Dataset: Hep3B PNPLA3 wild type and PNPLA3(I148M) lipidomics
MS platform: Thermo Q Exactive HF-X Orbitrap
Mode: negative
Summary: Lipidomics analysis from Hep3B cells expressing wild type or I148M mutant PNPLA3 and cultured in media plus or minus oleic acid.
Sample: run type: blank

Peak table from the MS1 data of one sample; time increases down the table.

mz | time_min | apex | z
257.0517 | 22.51 | 3.1e4 | -
474.2862 | 22.51 | 2.7e4 | -
313.9714 | 22.51 | 2.5e4 | -
233.9356 | 22.51 | 2.2e4 | -
248.9451 | 22.53 | 6.2e4 | -
326.1876 | 22.53 | 4.4e4 | -
298.9574 | 22.53 | 3.6e4 | -
229.0900 | 22.53 | 3.1e4 | -
816.8635 | 22.53 | 2.9e4 | -
730.5814 | 22.53 | 2.6e4 | -
201.9404 | 22.53 | 2.3e4 | -
277.1446 | 22.54 | 4.2e4 | -
451.4158 | 22.54 | 3.0e4 | -
313.2386 | 22.54 | 2.3e4 | -
685.5886 | 22.56 | 6.7e4 | 1
514.4545 | 22.56 | 6.4e4 | -
364.8797 | 22.56 | 2.8e4 | -
1018.8411 | 22.56 | 2.6e4 | -
681.6147 | 22.57 | 6.4e4 | -
606.9479 | 22.57 | 5.4e4 | -
819.8176 | 22.57 | 3.0e4 | -
297.0590 | 22.57 | 2.4e4 | -
484.4455 | 22.59 | 4.3e4 | -
297.1620 | 22.59 | 4.0e4 | -
299.2592 | 22.59 | 3.5e4 | -
860.8896 | 22.59 | 3.0e4 | -
250.1090 | 22.60 | 3.3e4 | -
590.9737 | 22.60 | 3.0e4 | -
1155.0402 | 22.60 | 2.3e4 | -
577.5572 | 22.62 | 3.6e4 | -
443.3727 | 22.62 | 3.4e4 | -
582.8805 | 22.62 | 2.9e4 | -
236.1052 | 22.63 | 5.9e4 | -
465.4311 | 22.63 | 5.0e4 | -
242.9945 | 22.63 | 4.5e4 | -
386.9396 | 22.63 | 3.3e4 | -
245.9008 | 22.63 | 3.0e4 | -
791.7858 | 22.65 | 4.2e4 | -
770.9608 | 22.65 | 4.0e4 | -
497.4205 | 22.65 | 3.6e4 | -
711.6544 | 22.65 | 3.4e4 | -
705.5735 | 22.65 | 3.1e4 | -
203.0598 | 22.65 | 3.0e4 | -
683.6046 | 22.65 | 2.9e4 | -
1013.8773 | 22.65 | 2.7e4 | -
526.4740 | 22.66 | 3.6e4 | -
543.4446 | 22.66 | 3.6e4 | -
569.4943 | 22.66 | 3.4e4 | -
511.5005 | 22.66 | 2.5e4 | -
288.8648 | 22.66 | 2.5e4 | -
454.9982 | 22.66 | 2.5e4 | -
661.6862 | 22.66 | 2.2e4 | -
261.0100 | 22.68 | 3.4e4 | -
888.9226 | 22.68 | 3.3e4 | -
503.8815 | 22.68 | 3.0e4 | -
823.6240 | 22.68 | 2.9e4 | -
501.4398 | 22.68 | 2.7e4 | -
773.6420 | 22.69 | 6.0e4 | -
653.6091 | 22.69 | 3.5e4 | -
879.8741 | 22.70 | 4.8e4 | -
688.9577 | 22.70 | 3.6e4 | -
540.5079 | 22.70 | 3.2e4 | -
472.4074 | 22.70 | 3.1e4 | -
512.4769 | 22.70 | 2.8e4 | -
317.9516 | 22.72 | 4.0e4 | -
371.9011 | 22.72 | 3.9e4 | -
522.9859 | 22.72 | 3.0e4 | -
699.6037 | 22.72 | 3.0e4 | -
679.6614 | 22.72 | 2.4e4 | -
605.5880 | 22.72 | 2.3e4 | -
290.8657 | 22.73 | 4.2e4 | -
535.5093 | 22.73 | 3.3e4 | -
708.8990 | 22.73 | 3.3e4 | -
742.9214 | 22.73 | 3.2e4 | -
390.8702 | 22.73 | 3.1e4 | -
294.9822 | 22.73 | 2.5e4 | -
638.5933 | 22.75 | 5.1e4 | -
887.9171 | 22.75 | 4.1e4 | -
239.1288 | 22.75 | 3.4e4 | -
701.6162 | 22.75 | 3.1e4 | -
385.9517 | 22.75 | 2.4e4 | -
774.6451 | 22.76 | 3.5e4 | -
271.2281 | 22.76 | 3.3e4 | -
212.9988 | 22.76 | 2.9e4 | -
525.4517 | 22.76 | 2.9e4 | -
630.8844 | 22.76 | 2.8e4 | -
682.6187 | 22.76 | 2.5e4 | -
1097.9724 | 22.78 | 4.0e4 | -
815.8599 | 22.78 | 3.8e4 | -
874.9056 | 22.78 | 2.7e4 | -
426.9203 | 22.78 | 2.5e4 | -
795.6344 | 22.79 | 4.6e4 | -
233.1544 | 22.79 | 2.9e4 | -
386.9395 | 22.79 | 2.9e4 | -
1007.8976 | 22.81 | 5.2e4 | -
1079.8589 | 22.81 | 4.1e4 | -
711.6539 | 22.81 | 4.1e4 | -
229.1079 | 22.81 | 2.8e4 | -
257.1761 | 22.81 | 2.5e4 | -
229.1443 | 22.81 | 1.9e4 | -
257.0517 | 22.82 | 3.4e4 | -
843.8916 | 22.82 | 3.3e4 | -
585.5346 | 22.84 | 4.5e4 | -
627.5395 | 22.84 | 3.4e4 | -
454.9983 | 22.84 | 3.2e4 | -
275.0763 | 22.84 | 2.1e4 | -
723.6268 | 22.85 | 4.3e4 | -
201.9403 | 22.85 | 3.5e4 | -
441.3952 | 22.85 | 2.6e4 | -
384.9210 | 22.87 | 3.5e4 | -
243.1603 | 22.87 | 3.4e4 | -
812.5852 | 22.88 | 5.0e4 | -
302.8323 | 22.88 | 3.3e4 | -
1069.9419 | 22.88 | 3.2e4 | -
430.9275 | 22.88 | 3.2e4 | -
1008.9015 | 22.90 | 4.3e4 | -
717.7496 | 22.90 | 4.1e4 | -
795.5881 | 22.90 | 3.8e4 | -
507.4779 | 22.90 | 3.5e4 | -
525.4903 | 22.90 | 3.3e4 | -
692.7009 | 22.90 | 2.9e4 | -
230.9858 | 22.90 | 2.5e4 | -
248.8855 | 22.91 | 5.0e4 | -
280.8983 | 22.91 | 2.8e4 | -
285.2071 | 22.91 | 2.7e4 | -
615.5031 | 22.93 | 3.9e4 | -
543.4449 | 22.93 | 3.4e4 | -
598.5493 | 22.94 | 3.5e4 | -
456.4141 | 22.94 | 3.0e4 | -
371.0448 | 22.94 | 2.4e4 | -
482.3358 | 22.96 | 3.8e4 | -
1141.8434 | 22.96 | 3.4e4 | -
368.9079 | 22.96 | 3.0e4 | -
299.9800 | 22.96 | 2.9e4 | -
503.9356 | 22.96 | 2.7e4 | -
239.1286 | 22.97 | 4.1e4 | -
595.5678 | 22.97 | 4.0e4 | -
437.4004 | 22.97 | 3.9e4 | -
497.4580 | 22.97 | 3.6e4 | -
646.8563 | 22.97 | 3.4e4 | -
807.7790 | 22.97 | 2.9e4 | -
675.7029 | 22.97 | 2.7e4 | -
308.9162 | 22.97 | 2.6e4 | -
832.8584 | 22.99 | 4.0e4 | -
701.6163 | 22.99 | 3.9e4 | -
297.0592 | 22.99 | 3.7e4 | -
295.1550 | 22.99 | 3.2e4 | -
285.0004 | 22.99 | 2.5e4 | -
787.8286 | 23.00 | 3.6e4 | -
271.2281 | 23.00 | 3.1e4 | -
257.0517 | 23.00 | 2.8e4 | -
412.3879 | 23.02 | 5.5e4 | -
1126.0042 | 23.02 | 3.8e4 | -
231.9245 | 23.02 | 3.7e4 | -
333.9383 | 23.02 | 3.3e4 | -
1030.8761 | 23.02 | 2.8e4 | -
359.0708 | 23.02 | 2.5e4 | -
752.7198 | 23.03 | 4.7e4 | -
566.9027 | 23.03 | 3.6e4 | -
672.8611 | 23.03 | 3.5e4 | -
658.4779 | 23.05 | 4.2e4 | -
371.9011 | 23.05 | 3.4e4 | -
860.8903 | 23.05 | 3.0e4 | -
401.9254 | 23.05 | 2.2e4 | -
696.6579 | 23.06 | 5.6e4 | -
458.3914 | 23.06 | 4.0e4 | -
829.8759 | 23.06 | 3.3e4 | -
705.5723 | 23.06 | 3.1e4 | -
643.5343 | 23.06 | 2.8e4 | -
645.1500 | 23.06 | 2.3e4 | -
801.8444 | 23.08 | 5.2e4 | -
651.6299 | 23.08 | 3.6e4 | -
708.8988 | 23.08 | 3.2e4 | -
535.5090 | 23.08 | 2.7e4 | -
451.4158 | 23.08 | 2.5e4 | -
247.8193 | 23.08 | 2.5e4 | -
1097.9733 | 23.09 | 3.9e4 | -
390.8701 | 23.09 | 3.5e4 | -
560.4428 | 23.09 | 2.9e4 | -
261.0102 | 23.09 | 2.7e4 | -
245.9008 | 23.09 | 2.6e4 | -
627.5391 | 23.10 | 4.2e4 | -
653.6091 | 23.10 | 4.1e4 | -
787.8285 | 23.10 | 3.4e4 | -
512.4772 | 23.10 | 3.0e4 | -
831.6467 | 23.10 | 2.7e4 | -
706.7164 | 23.10 | 2.6e4 | -
317.9514 | 23.10 | 2.5e4 | -
290.8658 | 23.12 | 4.0e4 | -
887.9167 | 23.12 | 3.7e4 | -
443.3729 | 23.12 | 3.4e4 | -
472.4075 | 23.12 | 3.2e4 | -
724.6893 | 23.13 | 5.5e4 | -
248.8879 | 23.13 | 5.1e4 | -
630.8841 | 23.13 | 3.5e4 | -
501.4402 | 23.13 | 3.1e4 | -
731.7656 | 23.13 | 3.0e4 | -
288.8651 | 23.13 | 3.0e4 | -
514.8927 | 23.13 | 2.9e4 | -
779.7478 | 23.15 | 4.7e4 | -
